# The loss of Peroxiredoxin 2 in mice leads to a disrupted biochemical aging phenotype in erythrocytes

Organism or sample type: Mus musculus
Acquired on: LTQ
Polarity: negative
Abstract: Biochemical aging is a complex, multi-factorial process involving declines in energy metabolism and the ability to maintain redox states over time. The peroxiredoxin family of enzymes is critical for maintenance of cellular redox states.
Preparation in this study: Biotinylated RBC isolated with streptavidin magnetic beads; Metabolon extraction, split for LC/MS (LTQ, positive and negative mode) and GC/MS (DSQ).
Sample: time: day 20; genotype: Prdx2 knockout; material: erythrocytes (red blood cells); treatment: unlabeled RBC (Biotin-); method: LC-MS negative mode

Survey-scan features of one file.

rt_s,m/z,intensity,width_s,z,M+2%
339,467.2,5.2e3,4,-,-
339,204.4,4.6e3,4,-,-
339,565.4,1.1e4,3,-,-
339,206.3,1.0e4,2,-,-
339,731.5,1.0e4,6,-,-
339,270.3,9.7e3,14,-,-
339,502.3,9.4e3,4,-,-
339,116.2,8.3e3,4,-,-
339,367.1,7.6e3,3,-,-
339,829.8,7.5e3,8,-,-
339,582.5,4.4e3,4,-,-
339,358.2,3.9e3,3,-,-
340,222.2,1.6e4,6,-,-
340,393.0,1.3e4,3,-,-
340,197.3,1.3e4,11,-,-
340,326.4,1.2e4,3,-,-
340,592.6,9.2e3,2,-,-
340,464.8,7.0e3,5,-,-
340,845.5,1.6e4,2,-,-
340,854.6,1.5e4,3,-,-
340,223.2,8.2e3,3,-,-
340,818.5,8.0e3,7,-,-
340,775.6,6.2e3,3,-,-
340,388.7,4.8e3,3,-,-
341,452.3,1.6e4,4,-,-
341,399.3,1.4e4,2,-,-
341,548.3,1.2e4,1,1,-
341,637.2,1.0e4,2,-,-
341,369.4,9.4e3,6,-,-
341,704.3,7.1e3,4,-,-
341,366.6,6.8e3,3,-,-
341,709.7,6.6e3,4,-,-
341,308.4,5.9e3,6,-,-
341,437.4,4.9e3,4,-,-
341,776.6,1.6e4,3,-,-
341,359.4,1.6e4,4,-,-
341,844.3,1.5e4,4,-,-
341,441.4,1.5e4,2,-,-
341,299.2,1.1e4,4,-,-
341,289.2,5.8e3,3,-,-
341,194.3,5.4e3,13,-,-
341,523.8,4.3e3,5,-,-
341,370.3,4.1e3,5,-,-
341,736.3,3.6e3,5,-,-
341,398.6,1.3e4,7,-,-
341,830.1,1.2e4,3,-,-
341,644.7,9.1e3,5,-,-
341,208.2,8.6e3,3,-,-
341,693.4,8.4e3,3,-,-
341,239.2,8.3e3,15,-,-
341,499.0,8.1e3,3,-,-
341,425.4,7.6e3,4,-,-
341,249.3,7.2e3,18,-,-
341,360.3,6.9e3,8,-,-
341,341.4,6.3e3,7,-,-
341,280.3,6.2e3,6,-,-
341,677.9,6.0e3,4,-,-
341,512.2,5.2e3,2,-,-
341,383.5,5.1e3,5,-,-
341,653.6,3.0e3,4,-,-
342,422.4,1.0e4,5,-,-
342,401.0,9.8e3,4,-,-
342,661.7,8.4e3,13,-,-
342,392.1,7.5e3,4,-,-
342,130.2,6.9e3,10,-,-
342,263.2,6.5e3,2,-,-
342,474.4,6.5e3,3,-,-
342,431.3,6.2e3,6,-,-
342,427.3,5.5e3,3,-,-
342,411.2,5.3e3,4,-,-
342,226.2,5.2e3,8,-,-
342,571.5,4.2e3,2,-,-
342,927.0,3.1e3,2,-,-
342,841.5,1.4e4,3,-,-
342,391.3,6.8e3,9,-,-
342,619.9,6.5e3,3,-,-
342,370.6,6.3e3,7,-,-
342,378.6,6.1e3,2,-,-
342,806.2,1.4e4,4,-,-
342,419.6,8.7e3,5,-,-
342,193.2,7.7e3,6,-,-
342,493.4,6.8e3,5,-,-
342,218.1,5.3e3,8,-,-
342,710.4,5.0e3,7,-,-
342,685.3,4.7e3,3,-,-
342,384.5,3.4e3,3,-,-
342,216.4,3.1e3,2,-,-
342,930.2,2.5e3,3,-,-
343,352.4,9.4e3,6,-,-
343,471.4,9.4e3,6,-,-
343,480.3,8.7e3,4,-,-
343,482.6,8.5e3,4,-,-
343,691.6,7.2e3,6,-,-
343,792.9,6.1e3,3,-,-
343,636.4,5.9e3,3,-,-
343,666.7,5.2e3,6,-,-
343,484.1,4.9e3,3,-,-
343,140.2,4.5e3,3,-,-
343,491.0,3.8e3,2,-,-
343,779.0,1.3e4,9,-,-
343,460.4,9.2e3,4,-,-
343,160.1,7.3e3,19,-,-
343,641.4,6.7e3,3,-,-
343,608.9,5.1e3,4,-,-
343,240.1,3.5e3,4,-,-
344,689.7,1.2e4,3,-,-
344,371.3,8.7e3,3,-,-
344,633.7,7.5e3,5,-,-
344,642.2,6.4e3,4,-,-
344,463.3,5.3e3,5,-,-
344,665.7,5.1e3,4,-,-
344,429.2,4.4e3,4,-,-
344,630.5,4.1e3,2,-,-
344,747.5,1.2e4,10,-,-
344,230.2,9.2e3,7,-,-
344,286.6,8.8e3,5,-,-
344,421.3,8.5e3,9,-,-
344,732.7,5.5e3,9,-,-
344,265.3,5.4e3,14,-,-
344,745.0,4.5e3,3,-,-
344,430.2,4.1e3,2,-,-
345,568.0,9.4e3,2,-,-
345,877.7,9.3e3,6,-,-
345,397.2,8.7e3,5,-,-
345,507.7,5.9e3,2,-,-
345,118.2,5.8e3,31,-,-
345,566.9,5.7e3,2,-,-
345,449.4,4.3e3,5,-,-
345,268.3,4.3e3,4,-,-
345,402.3,1.4e4,4,-,-
345,419.2,9.7e3,4,-,-
345,420.3,8.9e3,3,-,-
345,681.6,8.9e3,4,-,-
345,296.3,7.5e3,12,-,-
345,416.5,5.6e3,3,-,-
345,854.2,5.6e3,5,-,-
345,235.2,5.4e3,5,-,-
345,454.6,4.9e3,2,-,-
345,390.2,4.8e3,4,-,-
345,749.4,4.3e3,3,-,-
345,864.6,4.3e3,3,-,-
345,217.0,3.9e3,4,-,-
345,328.4,1.2e4,6,-,-
345,436.4,1.1e4,2,-,-
345,340.5,1.0e4,7,-,-
345,664.7,9.3e3,10,-,-
345,709.4,7.7e3,4,-,-
345,668.5,6.5e3,9,1,-
345,828.4,6.3e3,6,-,-
345,291.3,6.2e3,11,-,-
345,484.9,5.6e3,6,-,-
345,192.2,5.0e3,11,-,-
345,613.5,3.8e3,2,-,-
345,358.2,3.4e3,3,-,-
346,637.6,1.5e4,4,-,-
346,444.3,8.1e3,3,-,-
346,516.2,6.6e3,8,-,-
346,556.2,6.1e3,5,-,-
346,273.3,5.7e3,6,-,-
346,607.7,5.6e3,6,-,-
346,503.3,5.5e3,7,-,-
346,275.2,5.0e3,7,-,-
346,362.7,4.6e3,3,-,-
346,246.2,1.2e4,3,-,-
346,691.0,1.1e4,4,-,-
346,628.3,1.1e4,7,-,-
346,564.4,9.5e3,4,-,-
346,507.3,8.7e3,3,1,-
346,626.9,8.6e3,4,-,-
346,506.0,8.4e3,6,-,-
346,126.2,6.9e3,5,-,-
346,689.4,6.8e3,3,-,-
346,358.6,6.0e3,3,-,-
346,442.5,6.0e3,5,-,-
346,693.2,5.9e3,3,-,-
346,679.0,3.6e3,3,-,-
347,746.5,1.3e4,10,-,-
347,889.2,1.2e4,19,1,-
347,464.6,1.0e4,5,-,-
347,522.6,9.8e3,2,-,-
347,483.5,9.5e3,2,-,-
347,816.1,9.3e3,2,-,-
347,412.9,9.0e3,2,-,-
347,737.4,4.0e3,5,-,-
347,845.3,1.3e4,10,-,-
347,641.9,1.3e4,2,-,-
347,315.3,1.2e4,8,-,-
347,506.4,1.0e4,4,-,-
347,721.6,9.4e3,3,-,-
347,805.5,9.3e3,8,-,-
347,651.7,7.6e3,4,-,-
347,829.6,7.5e3,4,-,-
347,395.0,6.1e3,7,-,-
347,643.3,5.7e3,2,-,-
347,422.0,5.4e3,4,-,-
347,703.3,5.3e3,3,-,-
347,570.2,4.9e3,5,-,-
347,734.6,4.9e3,6,-,-
347,743.4,4.2e3,3,-,-
347,645.8,1.5e4,9,-,-
